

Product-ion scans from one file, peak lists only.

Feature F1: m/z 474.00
70.000:2 72.000:6 73.000:100 74.000:10 75.000:27 79.000:2 83.000:2 86.000:3 89.000:5 96.000:2 100.000:8 103.000:8 116.000:4 129.000:5 131.000:5 133.000:6 143.000:3 147.000:25 148.000:4 149.000:3 159.000:5 174.000:9 217.000:7 218.000:3 230.000:3 231.000:2 278.000:3 320.000:5

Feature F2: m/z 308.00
72.000:4 73.000:87 74.000:9 75.000:100 76.000:8 81.000:4 83.000:2 95.000:5 105.000:6 116.000:6 117.000:96 118.000:8 129.000:42 130.000:4 131.000:17 132.000:32 145.000:13 201.000:2 209.000:5 257.000:25 258.000:5

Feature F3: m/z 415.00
71.000:6 72.000:5 73.000:100 74.000:10 75.000:41 76.000:3 81.000:4 82.000:5 83.000:8 96.000:6 99.000:7 101.000:6 109.000:7 116.000:5 129.000:50 130.000:6 131.000:9 133.000:11 147.000:26 148.000:4 149.000:10 171.000:31 172.000:4 203.000:7 245.000:5 261.000:18 262.000:4 363.000:4

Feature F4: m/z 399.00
73.000:100 74.000:9 75.000:8 101.000:4 102.000:2 103.000:15 117.000:4 129.000:11 130.000:3 131.000:3 133.000:7 147.000:21 148.000:3 149.000:3 157.000:2 189.000:3 205.000:2 217.000:13 218.000:3 220.000:2 221.000:3 307.000:4 319.000:3

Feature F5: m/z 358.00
71.000:3 72.000:4 73.000:100 74.000:8 75.000:15 77.000:2 85.000:2 89.000:3 99.000:2 101.000:10 103.000:15 115.000:3 116.000:3 117.000:4 129.000:74 130.000:6 131.000:6 133.000:7 141.000:2 145.000:4 147.000:9 155.000:9 183.000:2 191.000:2 197.000:4 217.000:4 288.000:5 306.000:5

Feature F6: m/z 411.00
70.000:2 72.000:3 73.000:100 74.000:8 75.000:16 89.000:5 95.000:3 101.000:8 102.000:6 103.000:3 116.000:4 117.000:4 129.000:13 130.000:5 131.000:3 133.000:7 147.000:13 148.000:2 149.000:2 189.000:3 203.000:17 204.000:7 217.000:13 220.000:5

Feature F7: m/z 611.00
70.000:17 71.000:100 73.000:15 82.000:5 83.000:9 84.000:22 85.000:59 89.000:8 97.000:4 98.000:5 99.000:18 111.000:4 112.000:4 113.000:11 126.000:4 127.000:9 128.000:5 129.000:5 133.000:11 141.000:10 152.000:7 153.000:9 154.000:5 155.000:20 156.000:6 165.000:5 197.000:20 212.000:9

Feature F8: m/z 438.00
72.000:3 73.000:100 74.000:9 75.000:32 77.000:3 89.000:8 91.000:3 101.000:13 103.000:14 116.000:3 117.000:10 129.000:6 131.000:7 133.000:9 135.000:3 139.000:3 147.000:20 148.000:3 149.000:4 163.000:3 169.000:4 217.000:4 241.000:23 242.000:4 243.000:3 257.000:5 299.000:16 300.000:4

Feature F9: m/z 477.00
73.000:100 74.000:9 75.000:27 101.000:4 102.000:6 115.000:6 117.000:7 130.000:8 131.000:4 133.000:8 143.000:16 147.000:18 148.000:3 149.000:6 189.000:4 204.000:9 217.000:4 220.000:6 231.000:23 232.000:5 241.000:4 299.000:3

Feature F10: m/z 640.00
72.000:3 74.000:7 75.000:100 76.000:10 77.000:7 79.000:5 83.000:21 84.000:4 90.000:15 115.000:3 116.000:9 117.000:26 131.000:8 139.000:5 140.000:4 145.000:3 155.000:18 156.000:41 157.000:11 158.000:10 160.000:4 173.000:49 174.000:9 175.000:7 229.000:6 255.000:4 297.000:3 345.000:2

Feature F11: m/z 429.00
72.000:4 73.000:100 74.000:11 75.000:31 85.000:3 98.000:4 100.000:12 115.000:8 116.000:3 117.000:21 118.000:2 128.000:17 129.000:16 130.000:3 131.000:5 132.000:2 133.000:4 147.000:11 149.000:3 154.000:2 160.000:3 170.000:3 217.000:18 218.000:5 219.000:2 244.000:5 260.000:25 261.000:6

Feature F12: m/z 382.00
73.000:100 74.000:8 75.000:7 89.000:3 101.000:2 103.000:21 104.000:2 117.000:10 129.000:10 131.000:3 133.000:6 147.000:24 148.000:4 149.000:2 189.000:4 204.000:4 205.000:8 217.000:18 218.000:6 219.000:2 307.000:2 319.000:4

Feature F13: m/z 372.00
72.000:2 73.000:100 74.000:8 75.000:17 89.000:4 100.000:2 101.000:2 103.000:3 105.000:2 115.000:2 117.000:82 118.000:8 119.000:3 129.000:7 131.000:6 133.000:5 147.000:12 160.000:9 161.000:3 219.000:2 277.000:4

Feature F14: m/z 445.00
73.000:100 74.000:8 75.000:8 89.000:4 103.000:6 117.000:21 118.000:2 129.000:4 131.000:3 133.000:6 147.000:28 148.000:5 149.000:3 189.000:3 205.000:8 217.000:11 218.000:2

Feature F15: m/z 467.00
73.000:100 74.000:7 75.000:9 84.000:3 89.000:22 101.000:2 103.000:5 117.000:10 129.000:3 133.000:5 147.000:5 163.000:4 172.000:2 302.000:3 392.000:3

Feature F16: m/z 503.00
86.000:24 91.000:6 100.000:12 103.000:5 116.000:2 126.000:3 142.000:3 146.000:4 172.000:7 174.000:100 175.000:18 176.000:7 181.000:3 200.000:5 214.000:6 305.000:2

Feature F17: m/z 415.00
73.000:100 74.000:8 75.000:14 89.000:4 101.000:4 102.000:8 103.000:5 117.000:14 129.000:3 130.000:6 131.000:3 133.000:8 147.000:15 148.000:2 149.000:5 189.000:3 204.000:5 215.000:3 217.000:7 231.000:3 246.000:4

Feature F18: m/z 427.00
70.000:7 71.000:14 72.000:3 73.000:100 74.000:13 75.000:24 81.000:2 83.000:2 84.000:2 85.000:7 97.000:6 99.000:3 113.000:2 133.000:7 147.000:51 148.000:8 149.000:10 155.000:3 184.000:2 203.000:4 211.000:13 212.000:2 215.000:6 229.000:18 230.000:4 285.000:6 287.000:2 375.000:6

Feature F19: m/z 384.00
73.000:100 74.000:8 75.000:6 89.000:3 103.000:15 117.000:5 129.000:3 131.000:2 133.000:5 143.000:2 147.000:19 148.000:3 149.000:2 189.000:4 204.000:2 205.000:2 217.000:10 218.000:2 292.000:9 293.000:3

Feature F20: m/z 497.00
71.000:7 72.000:4 73.000:100 74.000:12 75.000:7 84.000:4 85.000:5 89.000:18 101.000:20 103.000:33 104.000:4 105.000:4 129.000:10 131.000:11 133.000:16 135.000:4 147.000:15 207.000:5 211.000:14 227.000:4 299.000:30 300.000:8 301.000:4 302.000:5 315.000:7 357.000:20 358.000:6 392.000:4

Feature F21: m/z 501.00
73.000:100 74.000:9 75.000:9 103.000:3 117.000:2 129.000:4 131.000:2 133.000:6 147.000:18 148.000:3 149.000:3 191.000:3 217.000:48 218.000:11 219.000:5 232.000:4

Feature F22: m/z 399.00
70.000:3 72.000:5 73.000:100 74.000:15 75.000:35 76.000:2 77.000:3 100.000:11 115.000:3 116.000:43 117.000:6 118.000:2 130.000:3 131.000:7 132.000:20 133.000:6 141.000:12 142.000:2 147.000:12 148.000:2 149.000:2 159.000:4 188.000:11 189.000:2 202.000:3 218.000:3 231.000:12 232.000:3

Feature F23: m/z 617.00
70.000:12 71.000:100 76.000:15 77.000:8 78.000:5 84.000:12 85.000:51 86.000:53 87.000:6 91.000:6 99.000:20 100.000:3 113.000:9 127.000:6 128.000:18 146.000:7 162.000:3 177.000:12 178.000:3 179.000:58 180.000:8 187.000:3 188.000:8 192.000:46 193.000:7 204.000:17 235.000:9 310.000:6

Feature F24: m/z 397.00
72.000:3 73.000:100 74.000:12 75.000:23 83.000:3 100.000:4 103.000:7 114.000:2 115.000:2 116.000:2 117.000:3 128.000:4 129.000:2 130.000:3 131.000:5 133.000:5 139.000:3 147.000:17 148.000:3 149.000:3 155.000:12 156.000:36 157.000:6 203.000:3 217.000:4 245.000:4 292.000:4

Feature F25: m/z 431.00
73.000:100 74.000:17 75.000:23 76.000:11 77.000:15 88.000:4 89.000:20 91.000:5 100.000:7 101.000:27 102.000:12 103.000:17 116.000:7 117.000:5 118.000:4 127.000:10 128.000:40 129.000:11 130.000:7 131.000:4 133.000:13 146.000:13 147.000:13 154.000:4 155.000:37 159.000:4 171.000:13 186.000:27

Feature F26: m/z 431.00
73.000:100 74.000:9 75.000:10 89.000:11 101.000:2 103.000:14 117.000:2 129.000:6 131.000:3 133.000:9 143.000:3 147.000:10 159.000:4 169.000:2 199.000:3 217.000:29 218.000:6 219.000:3 257.000:8 258.000:2 289.000:3 379.000:3

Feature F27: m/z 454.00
73.000:100 74.000:9 75.000:6 89.000:7 101.000:6 116.000:9 117.000:4 131.000:3 133.000:32 134.000:3 147.000:16 148.000:2 155.000:3 172.000:3 191.000:4 307.000:3

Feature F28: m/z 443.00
72.000:6 73.000:100 74.000:9 75.000:7 86.000:18 87.000:3 89.000:5 103.000:2 117.000:3 131.000:2 133.000:5 147.000:14 148.000:2 155.000:2 156.000:2 158.000:2 276.000:12 277.000:3 302.000:2

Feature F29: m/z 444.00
73.000:100 74.000:9 75.000:9 89.000:10 101.000:2 103.000:4 117.000:3 129.000:2 131.000:2 133.000:4 147.000:14 148.000:2 161.000:2 217.000:2 302.000:3 392.000:3

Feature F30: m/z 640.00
71.000:3 72.000:4 73.000:100 74.000:8 75.000:6 79.000:4 84.000:5 89.000:14 100.000:12 103.000:11 105.000:2 116.000:11 126.000:6 129.000:18 133.000:18 147.000:17 148.000:4 155.000:4 172.000:5 191.000:13 192.000:3 194.000:7 205.000:5 209.000:4 237.000:7 276.000:14 277.000:3 312.000:8

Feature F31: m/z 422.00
73.000:100 74.000:8 75.000:10 117.000:19 118.000:2 129.000:3 131.000:4 133.000:5 143.000:2 147.000:18 148.000:3 149.000:2 189.000:3 204.000:17 205.000:3 292.000:5 333.000:4

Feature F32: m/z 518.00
73.000:100 74.000:8 75.000:10 89.000:6 100.000:3 103.000:61 104.000:6 105.000:4 117.000:6 129.000:5 131.000:2 133.000:7 147.000:19 148.000:3 160.000:5 189.000:9 191.000:2 205.000:2 217.000:28 218.000:6 219.000:2 233.000:3 277.000:2 307.000:10 308.000:3

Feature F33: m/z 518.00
73.000:100 74.000:8 75.000:14 115.000:4 117.000:4 129.000:7 131.000:6 133.000:13 143.000:5 147.000:84 148.000:13 149.000:15 183.000:15 185.000:5 211.000:21 217.000:6 221.000:9 231.000:5 257.000:9 273.000:72 274.000:16 275.000:7 305.000:4 347.000:13 348.000:4 363.000:10 375.000:11 465.000:6

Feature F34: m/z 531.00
72.000:3 73.000:100 74.000:8 75.000:53 76.000:6 77.000:18 79.000:8 81.000:4 82.000:5 83.000:3 89.000:3 90.000:8 91.000:79 92.000:7 93.000:11 94.000:3 95.000:3 96.000:12 97.000:3 113.000:3 126.000:5 133.000:4 138.000:3 155.000:6 210.000:10 228.000:40 229.000:7 230.000:3

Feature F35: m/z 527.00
72.000:5 73.000:100 74.000:11 75.000:83 76.000:7 77.000:19 78.000:3 79.000:4 84.000:2 89.000:3 91.000:2 93.000:3 103.000:9 105.000:4 117.000:5 179.000:3 193.000:12 205.000:4 206.000:7 217.000:3

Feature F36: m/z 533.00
73.000:100 74.000:8 75.000:16 77.000:4 79.000:3 85.000:2 89.000:9 101.000:3 103.000:14 116.000:4 117.000:14 129.000:8 130.000:2 131.000:5 133.000:11 147.000:16 148.000:3 157.000:9 160.000:8 161.000:2 163.000:3 189.000:4 205.000:3 217.000:4 219.000:4 245.000:3 247.000:2 275.000:6

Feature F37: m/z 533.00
72.000:2 73.000:100 74.000:8 75.000:20 77.000:3 79.000:3 100.000:3 101.000:2 103.000:6 110.000:2 116.000:2 133.000:3 143.000:10 147.000:22 148.000:3 149.000:3 191.000:3 204.000:4 245.000:4 255.000:9 256.000:2 345.000:12 346.000:4 347.000:2

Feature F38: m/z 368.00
72.000:3 73.000:100 74.000:10 75.000:16 89.000:8 101.000:3 103.000:3 117.000:4 129.000:12 131.000:2 133.000:5 143.000:2 147.000:13 148.000:2 149.000:2 157.000:23 158.000:3 173.000:26 174.000:4 245.000:4 316.000:6

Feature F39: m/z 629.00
72.000:5 73.000:95 74.000:10 75.000:100 76.000:7 77.000:6 79.000:4 81.000:4 83.000:4 89.000:5 95.000:4 98.000:3 103.000:5 116.000:4 117.000:91 118.000:8 129.000:36 130.000:4 131.000:11 132.000:29 133.000:7 145.000:12 161.000:6 191.000:4 217.000:4 235.000:3 285.000:14 286.000:3

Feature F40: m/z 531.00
73.000:100 74.000:9 75.000:16 77.000:2 85.000:3 101.000:14 103.000:12 116.000:4 117.000:3 129.000:8 131.000:6 132.000:2 133.000:15 143.000:6 146.000:15 147.000:24 148.000:5 149.000:5 159.000:2 186.000:2 191.000:4 199.000:2 205.000:2 217.000:12 218.000:2 231.000:3 247.000:3 379.000:4

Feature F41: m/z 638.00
71.000:5 78.000:3 81.000:3 86.000:33 88.000:2 91.000:5 100.000:13 111.000:4 112.000:3 116.000:5 128.000:2 130.000:3 131.000:6 146.000:12 156.000:33 172.000:2 174.000:100 175.000:14 176.000:7 228.000:2 245.000:16 291.000:3 303.000:3 318.000:9

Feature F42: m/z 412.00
72.000:2 73.000:100 74.000:14 75.000:16 82.000:3 83.000:10 84.000:11 86.000:12 88.000:2 100.000:8 101.000:3 102.000:3 114.000:3 116.000:2 128.000:3 129.000:3 130.000:5 131.000:4 133.000:3 143.000:4 147.000:15 148.000:3 155.000:2 156.000:9 174.000:43 175.000:8 176.000:3 200.000:8

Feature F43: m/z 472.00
73.000:100 74.000:8 75.000:8 89.000:2 101.000:2 103.000:29 104.000:3 117.000:9 129.000:14 131.000:3 133.000:7 147.000:29 148.000:5 149.000:3 157.000:3 189.000:4 191.000:4 204.000:5 205.000:11 206.000:2 217.000:42 218.000:10 219.000:4 243.000:3 307.000:5 319.000:5

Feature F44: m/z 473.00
72.000:2 73.000:100 74.000:8 75.000:10 89.000:15 101.000:2 102.000:5 103.000:7 113.000:4 117.000:15 129.000:7 130.000:5 131.000:3 132.000:4 133.000:9 143.000:11 147.000:11 149.000:3 163.000:3 169.000:5 173.000:6 217.000:9 218.000:3 231.000:3 247.000:4 263.000:4 273.000:8 304.000:4

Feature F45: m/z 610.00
71.000:10 73.000:100 74.000:8 79.000:5 89.000:17 91.000:5 103.000:6 129.000:9 133.000:20 140.000:4 143.000:14 147.000:24 155.000:4 156.000:4 159.000:11 163.000:4 173.000:4 191.000:13 204.000:5 207.000:6 217.000:20 218.000:3 247.000:8 260.000:14 261.000:4 265.000:5 305.000:7 318.000:7

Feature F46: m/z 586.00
75.000:38 76.000:2 77.000:3 78.000:2 79.000:6 85.000:3 93.000:3 114.000:23 116.000:8 146.000:5 172.000:4 188.000:100 202.000:16 212.000:2 213.000:7 216.000:5 225.000:3 261.000:2 275.000:8 276.000:4 287.000:2 293.000:2 303.000:2 304.000:2 316.000:3 405.000:11 406.000:5 407.000:4

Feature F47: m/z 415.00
73.000:100 74.000:8 75.000:6 89.000:6 103.000:48 104.000:4 105.000:2 117.000:7 129.000:4 131.000:3 133.000:8 147.000:20 148.000:3 189.000:3 205.000:2 217.000:24 218.000:5 219.000:2 307.000:7 308.000:2

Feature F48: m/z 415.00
73.000:100 74.000:8 75.000:7 85.000:2 89.000:7 103.000:15 116.000:3 117.000:7 129.000:5 131.000:6 133.000:7 147.000:26 148.000:4 149.000:3 157.000:5 159.000:3 205.000:10 217.000:10 218.000:2 219.000:4 247.000:4 261.000:3 275.000:5 292.000:4

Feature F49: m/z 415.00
73.000:100 74.000:8 75.000:7 84.000:3 89.000:7 103.000:42 104.000:4 105.000:3 117.000:6 129.000:4 131.000:2 133.000:6 147.000:20 148.000:3 149.000:2 189.000:2 205.000:2 217.000:23 218.000:5 219.000:2 307.000:7 308.000:2

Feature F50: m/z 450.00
73.000:100 74.000:9 75.000:33 79.000:3 84.000:5 89.000:9 101.000:4 103.000:3 114.000:3 117.000:4 129.000:9 133.000:7 147.000:9 157.000:18 158.000:2 173.000:22 174.000:3 204.000:7 245.000:2 316.000:4

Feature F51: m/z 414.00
73.000:78 74.000:8 89.000:7 103.000:21 105.000:7 117.000:23 129.000:37 130.000:7 131.000:8 133.000:18 147.000:100 148.000:16 149.000:10 157.000:31 158.000:6 160.000:52 161.000:9 189.000:10 204.000:6 205.000:55 206.000:11 207.000:6 217.000:31 218.000:7 229.000:9 319.000:35 320.000:12 321.000:6
